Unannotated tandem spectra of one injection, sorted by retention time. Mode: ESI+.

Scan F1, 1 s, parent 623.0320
strong (>30%): 477.9861 540.0045 558.0156 623.0319
medium (5-30%): 393.9639 413.9707 415.9682 455.9837 475.9899 541.0063

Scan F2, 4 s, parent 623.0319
strong (>30%): 540.0045 623.0320
medium (5-30%): 393.9636 413.9706 415.9659 455.9817 475.9906 477.9852 541.0056 558.0158

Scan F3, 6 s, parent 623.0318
strong (>30%): 540.0045 623.0327
medium (5-30%): 331.9437 393.9634 413.9701 415.9676 455.9834 475.9890 477.9850 558.0154

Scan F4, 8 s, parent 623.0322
strong (>30%): 477.9858 540.0042 623.0317
medium (5-30%): 393.9643 413.9697 415.9653 455.9830 475.9893 541.0074 558.0154

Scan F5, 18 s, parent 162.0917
strong (>30%): 84.9999 102.0650 103.0124 162.0917
medium (5-30%): 84.0162
weak (<5%): 60.0510 98.0332 104.0155

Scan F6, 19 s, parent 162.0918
strong (>30%): 84.9997 102.0646 103.0127 162.0918
medium (5-30%): 84.0159 98.0327

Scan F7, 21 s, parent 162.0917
strong (>30%): 102.0648 103.0131 162.0912
medium (5-30%): 70.0351 84.0161 85.0000 86.0319 98.0331 134.0373 160.0867

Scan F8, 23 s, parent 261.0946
strong (>30%): 84.0154 114.0294 130.0263 152.0492 198.0595
medium (5-30%): 86.0313 86.0677 132.0416 132.0789 147.0554

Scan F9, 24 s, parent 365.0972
strong (>30%): 203.0345 365.0961
weak (<5%): 84.0156 128.0455 132.0804 156.0498 185.0230 187.0887 204.9833 236.1334

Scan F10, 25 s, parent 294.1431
strong (>30%): 212.1112 230.1233 258.1199
medium (5-30%): 86.0678 128.0833 132.0782 143.0349 161.0473 231.1249 276.1310

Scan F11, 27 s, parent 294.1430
strong (>30%): 230.1230 258.1196
medium (5-30%): 86.0676 112.0131 132.0788 143.0351 161.0468 212.1118 231.1269 276.1308

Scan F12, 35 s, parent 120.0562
strong (>30%): 77.0086 103.0275
medium (5-30%): 91.0263 95.0219 105.0197 106.0230 118.0395 120.0567
weak (<5%): 80.0207 93.0416

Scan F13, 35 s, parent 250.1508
strong (>30%): 214.1268 232.1384
medium (5-30%): 97.0006 120.0559 130.0997 143.0340 158.0600 170.0962 176.0724 233.1414

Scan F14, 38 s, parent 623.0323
strong (>30%): 477.9852 540.0040 623.0317
medium (5-30%): 393.9636 413.9706 415.9664 455.9829 475.9899 541.0066 558.0153

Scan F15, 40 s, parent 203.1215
strong (>30%): 84.0151 130.0247 186.0935
medium (5-30%): 74.0660 84.9998 86.0690 157.1115 187.0965

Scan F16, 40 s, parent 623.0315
strong (>30%): 477.9852 540.0036 623.0318
medium (5-30%): 393.9642 413.9711 415.9670 455.9839 475.9894 541.0073 558.0149

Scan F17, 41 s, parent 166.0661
strong (>30%): 103.0272 120.0559
medium (5-30%): 77.0093 79.0240 84.9314 91.0284 93.0416 104.0307 121.0589
weak (<5%): 102.9444

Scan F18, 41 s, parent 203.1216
strong (>30%): 84.0155 130.0261
medium (5-30%): 85.0010 85.0204 86.0677 102.0295 157.1126 186.0945
weak (<5%): 74.0656 187.0961

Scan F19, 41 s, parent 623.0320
strong (>30%): 540.0042 623.0321
medium (5-30%): 331.9442 393.9625 413.9706 415.9661 455.9821 475.9893 477.9853 558.0145

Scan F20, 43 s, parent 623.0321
strong (>30%): 477.9852 540.0045 623.0316
medium (5-30%): 393.9631 413.9712 415.9665 455.9814 475.9901 541.0084 558.0146

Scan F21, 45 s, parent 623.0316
strong (>30%): 540.0037 623.0312
medium (5-30%): 331.9439 393.9636 413.9698 415.9673 455.9837 475.9889 477.9861 558.0162

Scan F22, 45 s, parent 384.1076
strong (>30%): 252.0585
medium (5-30%): 136.0387 162.0572 188.0375 192.0341 206.0496 234.0475 253.0611

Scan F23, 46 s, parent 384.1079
strong (>30%): 252.0583
medium (5-30%): 136.0390 162.0573 188.0389 192.0343 206.0499 234.0478 253.0600

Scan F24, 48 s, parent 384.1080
strong (>30%): 252.0582
medium (5-30%): 120.0558 136.0387 162.0564 188.0382 192.0346 206.0492 234.0485 253.0608 301.1084

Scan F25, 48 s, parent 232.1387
strong (>30%): 84.0150 84.9993 86.0673 130.0264
medium (5-30%): 86.0041 131.0305 144.0800 161.0008 173.0605 207.0073

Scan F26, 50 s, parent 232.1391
strong (>30%): 84.0155 84.9994 86.0678 130.0252
medium (5-30%): 84.9302 102.0279 129.0557 144.0801 173.0614 232.1406

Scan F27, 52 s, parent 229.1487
strong (>30%): 86.0685 170.0976
medium (5-30%): 70.0338 85.0003 86.0317 116.0466 128.0583 130.9781 152.0867 171.1035

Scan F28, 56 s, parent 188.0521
strong (>30%): 118.0402 143.0510 146.0380
medium (5-30%): 91.0248 115.0285 117.0337 142.0428 144.0581 145.0406 170.0401

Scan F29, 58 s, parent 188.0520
strong (>30%): 115.0292 118.0402 143.0508 146.0388
medium (5-30%): 91.0260 116.0351 117.0400 142.0411 144.0575 170.0391

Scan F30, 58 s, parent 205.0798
strong (>30%): 118.0401 143.0504 144.0580 146.0378
medium (5-30%): 115.0290 130.0415 132.0573 142.0425 159.0709 170.0400

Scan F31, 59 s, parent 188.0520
strong (>30%): 115.0289 118.0402 143.0507 146.0379
medium (5-30%): 91.0255 116.0344 117.0340 142.0431 144.0570 170.0409

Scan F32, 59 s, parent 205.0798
strong (>30%): 118.0404 143.0502 144.0581 146.0381
medium (5-30%): 115.0294 117.0337 130.0421 132.0572 142.0429 170.0407

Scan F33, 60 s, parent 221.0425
strong (>30%): 108.0416 185.0629 186.0712
medium (5-30%): 107.0327 109.0453 120.0545 159.0576 169.0445 170.0523 221.0424

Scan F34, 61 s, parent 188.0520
strong (>30%): 115.0294 118.0397 143.0500
medium (5-30%): 91.0268 116.0322 117.0339 127.0305 142.0441 144.0572 146.0369

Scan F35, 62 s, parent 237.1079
strong (>30%): 120.0555
medium (5-30%): 84.9314 103.0273 105.0420 121.0577 130.0421 131.0260 132.0573 166.0667
weak (<5%): 79.0269

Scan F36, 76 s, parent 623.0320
strong (>30%): 477.9854 540.0039 623.0313
medium (5-30%): 393.9636 413.9699 415.9672 455.9833 475.9881 541.0061 558.0149

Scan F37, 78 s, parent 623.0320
strong (>30%): 540.0043 623.0321
medium (5-30%): 331.9431 393.9636 413.9703 415.9666 455.9836 475.9904 477.9850 558.0156

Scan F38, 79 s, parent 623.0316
strong (>30%): 477.9859 540.0037 623.0319
medium (5-30%): 393.9629 413.9716 415.9669 455.9833 475.9891 541.0070 558.0165

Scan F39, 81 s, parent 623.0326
strong (>30%): 477.9858 540.0047 623.0322
medium (5-30%): 331.9462 393.9651 413.9700 415.9649 455.9823 475.9896 558.0153

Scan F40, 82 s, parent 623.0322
strong (>30%): 477.9857 540.0044 623.0321
medium (5-30%): 393.9642 413.9719 415.9670 455.9846 475.9908 541.0082 558.0157

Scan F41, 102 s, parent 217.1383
strong (>30%): 84.0151 130.0255 200.1098
medium (5-30%): 85.0008 85.0189 102.0281
weak (<5%): 88.0838

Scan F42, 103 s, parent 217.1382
strong (>30%): 84.0153 130.0259 200.1097
medium (5-30%): 85.0004 88.0836 102.0273 171.1286
weak (<5%): 83.0307

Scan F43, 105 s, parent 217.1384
strong (>30%): 84.0157 130.0265 200.1108
medium (5-30%): 85.0007 88.0824 102.0283 171.1297 201.1132

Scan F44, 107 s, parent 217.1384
strong (>30%): 84.0155 130.0262 200.1099
medium (5-30%): 84.9988 88.0840 102.0286 130.9772 171.1277
weak (<5%): 112.0120

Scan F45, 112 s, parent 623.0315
strong (>30%): 540.0042 623.0322
medium (5-30%): 331.9431 393.9631 413.9709 415.9667 455.9825 475.9881 477.9856 558.0150

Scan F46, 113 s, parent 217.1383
strong (>30%): 84.0158 130.0260 200.1100
medium (5-30%): 84.9994 88.0835 144.0571 171.1300 201.1133
weak (<5%): 102.0276

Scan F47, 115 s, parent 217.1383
strong (>30%): 84.0156 130.0261 200.1105
medium (5-30%): 84.9997 88.0840 102.0280 171.1298
weak (<5%): 71.0552 201.1139

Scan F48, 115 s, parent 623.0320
strong (>30%): 477.9857 540.0034 623.0316
medium (5-30%): 393.9630 413.9707 415.9670 455.9823 475.9900 541.0072 558.0137

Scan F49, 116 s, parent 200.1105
strong (>30%): 85.0001 130.0260 200.1095
medium (5-30%): 79.0242 84.0154 102.0271 131.0311 140.9366 172.1120 176.9587

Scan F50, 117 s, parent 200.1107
strong (>30%): 84.0151 84.9996 130.0259 200.1104
medium (5-30%): 94.9884 102.0284 106.9632 158.9469 172.1129 176.9645

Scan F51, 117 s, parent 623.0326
strong (>30%): 540.0035 623.0312
medium (5-30%): 331.9451 393.9641 413.9710 415.9662 455.9833 475.9903 477.9843 558.0155

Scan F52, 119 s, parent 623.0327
strong (>30%): 477.9854 540.0039 623.0312
medium (5-30%): 393.9657 413.9691 415.9672 455.9845 475.9879 541.0059 558.0139

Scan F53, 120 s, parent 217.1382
strong (>30%): 84.0157 130.0260 200.1102
medium (5-30%): 84.9994 88.0840 102.0281 171.1291 201.1161
weak (<5%): 71.0553

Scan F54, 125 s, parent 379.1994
strong (>30%): 156.1167 200.1106
medium (5-30%): 130.0266 194.0628 201.1139 208.0432 238.0552 256.0686 295.1550 343.1779

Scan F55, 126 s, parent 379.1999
strong (>30%): 156.1177 200.1103
medium (5-30%): 130.0259 194.0630 201.1143 208.0432 238.0551 256.0676 295.1514 343.1783

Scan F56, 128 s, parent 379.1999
strong (>30%): 156.1175 200.1105
medium (5-30%): 130.0261 164.0501 194.0629 201.1159 208.0435 238.0541 295.1535 343.1761

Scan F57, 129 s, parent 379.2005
strong (>30%): 200.1104
medium (5-30%): 97.0000 130.0276 156.1167 192.0487 194.0630 201.1140 208.0442 238.0540 343.1745

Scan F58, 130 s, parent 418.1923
strong (>30%): 137.0005 194.0626
medium (5-30%): 195.0658 208.0795 265.1389 282.1699 418.1885
weak (<5%): 138.0038

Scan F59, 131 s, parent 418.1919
strong (>30%): 137.0005 194.0626
medium (5-30%): 86.0675 142.0490 185.1480 199.1621 208.0809 265.1411 282.1675 418.1908

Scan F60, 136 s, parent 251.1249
strong (>30%): 105.0433
medium (5-30%): 84.0152 103.0281 106.0465 122.0713 234.0966

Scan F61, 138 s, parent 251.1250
strong (>30%): 105.0435
medium (5-30%): 84.0156 106.0470 122.0718 234.0969

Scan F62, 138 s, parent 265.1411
strong (>30%): 72.0507 120.0563
medium (5-30%): 103.0272 116.0448 131.0296 166.0659
weak (<5%): 79.0252 113.9375 149.0433 204.0693

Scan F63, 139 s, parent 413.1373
strong (>30%): 136.0381 162.0204
medium (5-30%): 72.0513 86.0683 130.0241 137.0377 163.0202 184.0512 201.1073 281.0878

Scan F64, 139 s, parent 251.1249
strong (>30%): 105.0434
medium (5-30%): 84.0150 106.0468 234.0965
weak (<5%): 103.0279 122.0722

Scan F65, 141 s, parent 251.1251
strong (>30%): 105.0431
medium (5-30%): 84.0151 105.0188 122.0727 130.0258 234.0947
weak (<5%): 132.0615 134.0757 144.0531 185.1109

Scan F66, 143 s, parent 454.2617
strong (>30%): 169.1130 197.1093 240.1186
medium (5-30%): 70.0345 115.0623 116.0461 120.0567 169.0763 170.1169 241.1243

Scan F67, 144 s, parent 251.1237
strong (>30%): 136.0387
medium (5-30%): 84.0531 105.0436 119.0095
weak (<5%): 137.0346

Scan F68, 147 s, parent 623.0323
strong (>30%): 477.9855 540.0051 623.0320
medium (5-30%): 331.9442 393.9646 413.9708 415.9669 455.9821 475.9891 558.0153

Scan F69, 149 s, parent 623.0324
strong (>30%): 477.9851 540.0045 558.0154 623.0317
medium (5-30%): 393.9647 413.9704 415.9649 455.9828 475.9905 541.0078

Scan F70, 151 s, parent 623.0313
strong (>30%): 477.9852 540.0033 558.0157 623.0320
medium (5-30%): 393.9639 413.9712 415.9669 455.9824 475.9882 541.0067

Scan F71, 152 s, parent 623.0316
strong (>30%): 477.9850 540.0035 623.0320
medium (5-30%): 331.9445 393.9629 413.9702 415.9658 455.9832 475.9893 558.0150

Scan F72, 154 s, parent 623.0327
strong (>30%): 477.9854 540.0036 623.0312
medium (5-30%): 393.9633 413.9704 415.9663 455.9826 475.9893 541.0090 558.0158

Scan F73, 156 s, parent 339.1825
strong (>30%): 116.0811 200.1098
medium (5-30%): 86.0671 98.0698 110.0451 117.0865 120.0536 136.0526 147.0956 156.0579

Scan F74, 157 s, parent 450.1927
strong (>30%): 318.1459
medium (5-30%): 300.1350 319.1479
weak (<5%): 301.1358

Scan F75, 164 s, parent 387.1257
strong (>30%): 213.0268 231.0391 249.0506
medium (5-30%): 72.0518 86.0690 129.0756 157.0752 195.0156 232.0437 233.0363

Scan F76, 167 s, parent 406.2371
strong (>30%): 236.1342 406.2359
medium (5-30%): 144.0780 237.1376 388.2258
weak (<5%): 162.0918

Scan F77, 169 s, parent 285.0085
strong (>30%): 92.0215 108.0180 155.9896
medium (5-30%): 110.0338 129.9925 156.9918 233.0537 252.1565
weak (<5%): 109.0212

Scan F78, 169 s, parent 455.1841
strong (>30%): 239.0738
medium (5-30%): 84.0517 86.0681 120.0566 155.0959 183.1294 200.1223 228.1208 240.0773
weak (<5%): 230.1251

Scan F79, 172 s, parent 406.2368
strong (>30%): 236.1335 388.2257 406.2369
medium (5-30%): 125.0706 144.0791 237.1382 389.2265
weak (<5%): 97.0749 245.1238

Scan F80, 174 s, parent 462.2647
strong (>30%): 236.1347 444.2529 462.2650
medium (5-30%): 120.0568 144.0791 237.1385 445.2589

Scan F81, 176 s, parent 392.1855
strong (>30%): 260.1369
medium (5-30%): 120.0559 172.0427 236.1327 237.1368 261.1391 372.2285 390.2387
weak (<5%): 126.1020 156.1147

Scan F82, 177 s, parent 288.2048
strong (>30%): 228.1801
medium (5-30%): 136.0392 154.0998 172.1127 210.1678 229.1829 288.2038
weak (<5%): 95.0565 119.0596

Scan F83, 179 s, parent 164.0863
strong (>30%): 103.0282 105.0435
medium (5-30%): 77.0092 79.0244 84.9307 95.0215 105.0196 106.0475 120.0550

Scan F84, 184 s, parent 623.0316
strong (>30%): 540.0041 623.0311
medium (5-30%): 393.9630 413.9698 415.9672 455.9831 475.9896 477.9853 541.0063 558.0148

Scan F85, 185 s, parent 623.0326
strong (>30%): 477.9851 540.0038 623.0314
medium (5-30%): 393.9639 413.9709 415.9656 455.9825 475.9908 541.0063 558.0148

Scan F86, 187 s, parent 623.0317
strong (>30%): 477.9854 540.0040 623.0316
medium (5-30%): 393.9641 413.9695 415.9669 455.9841 475.9896 541.0070 558.0139

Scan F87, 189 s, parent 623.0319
strong (>30%): 540.0038 623.0318
medium (5-30%): 393.9636 413.9698 415.9658 455.9832 475.9889 477.9843 541.0052 558.0149

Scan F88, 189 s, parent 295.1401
strong (>30%): 136.0387 151.0151 162.1064 232.1190 236.1127 295.1404
medium (5-30%): 120.0570 190.1025 208.1145 260.1160

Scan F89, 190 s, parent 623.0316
strong (>30%): 477.9859 540.0037 623.0321
medium (5-30%): 393.9641 413.9697 415.9676 455.9827 475.9894 541.0078 558.0159

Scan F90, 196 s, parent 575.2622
strong (>30%): 130.0261 217.0654 444.2539
medium (5-30%): 84.0155 199.0533 200.0397 218.0700 260.1362 291.1828 410.1923

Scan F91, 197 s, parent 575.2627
strong (>30%): 130.0259 199.0529 217.0661
medium (5-30%): 173.0755 200.0392 209.1014 260.1365 291.1826 410.1926 444.2547

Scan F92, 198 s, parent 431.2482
strong (>30%): 123.0308 431.2482
medium (5-30%): 81.0401 83.0206 109.0387 121.0768 124.0337 125.0716 147.0948 247.1290

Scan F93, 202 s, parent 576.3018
strong (>30%): 136.0392 260.1367 444.2550 576.3005
medium (5-30%): 125.0707 244.1036 261.1395 392.1853 426.2452 445.2587

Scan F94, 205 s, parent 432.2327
strong (>30%): 124.0150 432.2328
medium (5-30%): 81.0407 99.0527 109.0381 121.0766 125.0177 125.0713 147.0948 248.1134

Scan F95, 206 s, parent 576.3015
strong (>30%): 136.0384 260.1373 444.2528 445.2577 576.3000
medium (5-30%): 236.1338 261.1414 268.0891 392.1826 426.2425

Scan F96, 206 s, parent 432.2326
strong (>30%): 124.0150
medium (5-30%): 81.0406 99.0534 109.0397 125.0182 125.0731 130.0998 145.0746 147.0941 432.2341

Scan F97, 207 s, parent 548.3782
strong (>30%): 236.1341
medium (5-30%): 237.1381 390.2412 391.2420 430.2725 494.3441 512.3555 513.3584 530.3623 548.3807

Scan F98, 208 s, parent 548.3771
strong (>30%): 236.1337 512.3539
medium (5-30%): 237.1378 390.2407 430.2756 494.3452 495.3481 513.3573 530.3680 548.3770

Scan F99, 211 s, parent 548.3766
strong (>30%): 236.1340
medium (5-30%): 237.1362 390.2390 494.3445 512.3562 530.3678 548.3773
weak (<5%): 430.2707 513.3581

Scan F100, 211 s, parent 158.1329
strong (>30%): 88.0471 158.1323
medium (5-30%): 71.0190
weak (<5%): 130.0427

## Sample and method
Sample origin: Clavulina coralloides
Instrument: impact HD
Material: mushroom fruiting body tissue
Setting: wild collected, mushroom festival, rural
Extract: methanol
Study: Mount Pisgah Mushrooms 2019 Samples
Keywords: Mushrooms, Mount Pisgah
MassIVE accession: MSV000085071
